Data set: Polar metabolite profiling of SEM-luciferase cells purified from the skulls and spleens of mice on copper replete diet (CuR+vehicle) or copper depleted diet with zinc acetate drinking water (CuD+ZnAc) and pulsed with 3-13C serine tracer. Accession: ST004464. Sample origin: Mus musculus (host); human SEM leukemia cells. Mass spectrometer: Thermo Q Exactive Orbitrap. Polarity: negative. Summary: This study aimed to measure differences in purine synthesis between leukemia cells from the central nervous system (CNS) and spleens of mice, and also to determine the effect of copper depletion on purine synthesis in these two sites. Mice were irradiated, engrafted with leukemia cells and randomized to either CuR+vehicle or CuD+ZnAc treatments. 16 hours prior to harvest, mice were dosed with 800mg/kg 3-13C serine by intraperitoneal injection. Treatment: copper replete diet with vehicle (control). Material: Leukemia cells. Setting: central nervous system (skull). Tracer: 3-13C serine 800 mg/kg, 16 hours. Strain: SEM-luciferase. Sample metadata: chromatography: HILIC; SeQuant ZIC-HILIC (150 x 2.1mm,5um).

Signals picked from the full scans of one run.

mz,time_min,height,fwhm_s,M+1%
101.025,14.42,3.2e6,34,-
80.965,14.42,1.5e6,12,-
134.895,14.42,5.4e5,68,-
196.977,14.42,1.5e5,29,-
96.970,14.44,2.3e6,20,-
254.983,14.47,7.3e5,19,-
259.047,14.49,2.3e5,20,-
293.141,14.49,1.1e5,91,-
112.988,14.51,5.5e5,6,-
129.020,14.55,4.1e6,9,-
519.052,14.55,4.1e5,15,20
277.057,14.55,2.5e5,19,-
117.929,14.55,2.3e5,63,-
258.922,14.55,1.8e5,201,-
175.033,14.55,1.6e5,42,-
112.988,14.57,5.5e5,7,-
112.938,14.57,4.5e5,13,-
154.004,14.57,1.4e5,34,-
125.901,14.59,2.7e5,18,-
309.917,14.59,2.4e5,12,-
325.912,14.61,6.2e5,13,-
254.016,14.61,5.8e5,94,-
505.991,14.61,1.5e5,52,-
236.006,14.63,1.9e5,85,-
185.987,14.65,5.1e5,41,-
94.983,14.65,1.2e5,7,-
116.929,14.69,1.7e6,13,-
187.121,14.69,2.8e5,25,-
449.107,14.69,1.6e5,13,-
229.977,14.71,1.3e6,39,-
125.900,14.71,2.9e5,9,-
426.956,14.71,1.4e5,20,-
129.020,14.73,3.9e6,22,-
101.025,14.73,3.2e6,8,-
127.004,14.73,1.2e6,22,-
112.988,14.73,5.4e5,9,-
135.030,14.75,4.0e6,28,-
123.999,14.75,2.3e6,19,-
208.987,14.75,1.5e5,97,-
153.991,14.79,1.5e5,27,-
154.051,14.79,1.3e5,30,-
230.981,14.81,1.1e5,26,-
125.900,14.85,2.4e5,11,-
373.043,14.87,2.6e5,14,-
112.988,14.94,5.0e5,13,-
80.965,14.96,1.5e6,19,-
116.929,15.00,1.5e6,9,-
197.997,15.02,1.7e5,14,-
254.983,15.04,1.9e6,16,7
125.901,15.04,2.0e5,21,-
273.884,15.04,1.3e5,40,-
129.020,15.08,3.8e6,9,-
116.929,15.08,1.5e6,9,-
154.051,15.08,1.2e5,28,-
127.004,15.10,1.2e6,12,-
311.881,15.10,1.6e5,12,-
154.004,15.10,1.2e5,14,-
135.030,15.12,3.7e6,6,-
313.932,15.12,1.2e5,38,-
168.013,15.14,3.0e6,137,-
101.025,15.14,2.9e6,22,-
123.999,15.14,2.1e6,11,-
111.009,15.14,1.8e6,54,-
80.965,15.14,1.7e6,8,-
112.988,15.14,5.3e5,9,-
238.021,15.14,1.1e5,56,-
313.879,15.16,1.2e5,21,-
95.025,15.20,1.1e5,19,-
129.020,15.22,3.6e6,12,-
135.030,15.22,3.5e6,7,-
112.988,15.22,5.0e5,22,-
96.970,15.24,1.9e6,21,-
127.004,15.30,1.2e6,20,-
426.956,15.30,8.7e5,26,-
432.943,15.30,3.4e5,20,-
204.977,15.30,1.2e5,18,-
123.999,15.32,2.1e6,16,-
322.981,15.32,6.7e5,22,-
378.990,15.32,5.1e5,18,20
105.976,15.32,1.4e5,14,-
135.030,15.34,3.7e6,13,-
366.972,15.34,6.5e5,25,22
168.984,15.34,4.6e5,21,-
183.972,15.34,2.1e5,16,-
153.991,15.34,1.7e5,42,-
319.971,15.34,1.4e5,20,-
102.742,15.34,1.4e5,22,-
167.994,15.34,1.3e5,32,-
427.960,15.36,1.7e5,21,-
410.737,15.36,1.1e5,21,-
510.887,15.37,4.2e5,21,35
167.976,15.37,4.1e5,20,-
212.974,15.37,3.7e5,19,-
125.901,15.37,1.8e5,16,-
454.926,15.37,1.6e5,19,-
414.952,15.37,1.3e5,13,-
275.980,15.37,1.3e5,13,-
293.141,15.39,1.2e5,28,-
197.978,15.41,2.2e5,53,-
292.983,15.41,1.6e5,20,-
153.991,15.41,1.4e5,80,-
80.965,15.43,1.4e6,15,-
258.986,15.45,1.2e5,69,-
123.999,15.49,1.8e6,7,-
80.965,15.49,1.5e6,12,-
96.978,15.49,3.8e5,120,-
101.025,15.53,2.3e6,9,-
136.994,15.53,2.1e5,6,-
229.000,15.53,1.4e5,19,-
135.030,15.55,3.3e6,5,-
96.970,15.55,1.8e6,6,-
155.000,15.55,8.7e5,13,-
268.047,15.55,1.3e5,24,-
335.009,15.57,2.0e5,22,-
444.949,15.61,5.3e5,22,21
197.984,15.61,3.6e5,5,-
125.900,15.61,1.6e5,14,-
197.996,15.61,1.2e5,14,-
141.002,15.63,1.4e6,9,8
129.020,15.65,3.8e6,7,-
382.967,15.65,6.8e5,24,14
197.978,15.65,1.7e5,22,-
101.025,15.67,2.9e6,24,-
127.004,15.67,1.2e6,48,-
112.988,15.67,5.5e5,14,-
184.992,15.67,3.8e5,19,-
225.005,15.67,3.1e5,29,-
245.954,15.67,2.8e5,24,-
231.993,15.67,1.5e5,18,-
96.970,15.69,1.8e6,20,-
80.965,15.71,1.5e6,11,-
271.988,15.71,8.7e5,16,10
196.904,15.71,1.2e5,65,-
197.997,15.73,1.5e5,14,-
123.999,15.75,2.0e6,12,-
227.998,15.75,1.3e5,13,-
444.967,15.77,2.8e5,21,-
154.051,15.77,1.2e5,41,-
365.010,15.79,1.2e5,19,-
155.000,15.81,7.8e5,11,-
390.983,15.83,1.3e5,68,-
112.988,15.84,4.6e5,7,-
125.900,15.84,1.4e5,9,-
408.005,15.84,1.3e5,13,-
294.995,15.90,2.0e5,74,-
129.020,15.92,3.4e6,21,-
80.965,15.92,1.5e6,7,-
195.907,15.92,3.8e5,74,-
389.477,15.94,2.1e5,18,38
273.884,15.96,1.3e5,59,-
125.900,16.00,1.4e5,16,-
197.997,16.00,1.3e5,12,-
571.000,16.00,1.2e5,54,-
123.999,16.02,1.7e6,9,-
116.929,16.02,1.1e6,61,-
288.951,16.02,2.9e5,61,-
197.978,16.02,1.7e5,48,-
194.907,16.04,2.4e6,80,-
272.884,16.06,5.8e5,65,-
80.965,16.08,1.6e6,26,-
111.009,16.08,1.5e6,16,-
112.988,16.08,5.3e5,57,-
363.979,16.12,3.7e6,21,14
197.980,16.14,1.3e5,22,-
175.018,16.14,1.3e5,15,-
101.025,16.18,2.6e6,16,-
353.976,16.20,3.2e5,20,-
197.996,16.20,1.1e5,8,-
231.975,16.22,2.3e5,32,-
125.900,16.22,2.0e5,15,-
309.986,16.22,1.2e5,22,-
192.912,16.24,1.6e5,69,-
405.033,16.26,1.6e5,14,-
125.900,16.26,1.5e5,11,-
135.030,16.32,3.3e6,6,-
123.999,16.32,1.8e6,54,-
381.989,16.32,3.3e5,16,-
261.967,16.39,4.0e5,18,-
101.025,16.41,2.5e6,6,-
129.020,16.43,3.2e6,13,-
80.965,16.43,1.4e6,12,-
155.000,16.43,7.1e5,11,-
175.018,16.43,1.4e5,20,-
125.900,16.45,1.6e5,11,-
197.978,16.45,1.4e5,21,-
406.904,16.45,1.3e5,107,-
328.926,16.53,1.9e5,87,-
314.887,16.53,1.2e5,38,-
101.025,16.55,2.4e6,13,-
155.000,16.55,7.2e5,6,-
135.030,16.61,3.5e6,16,-
80.965,16.61,1.5e6,8,-
127.004,16.63,1.0e6,27,-
254.016,16.63,5.7e5,50,-
125.900,16.63,2.1e5,9,-
208.935,16.63,1.6e5,77,-
197.997,16.63,1.2e5,12,-
295.886,16.65,3.6e5,44,-
313.932,16.69,2.6e5,39,-
135.030,16.71,3.5e6,9,-
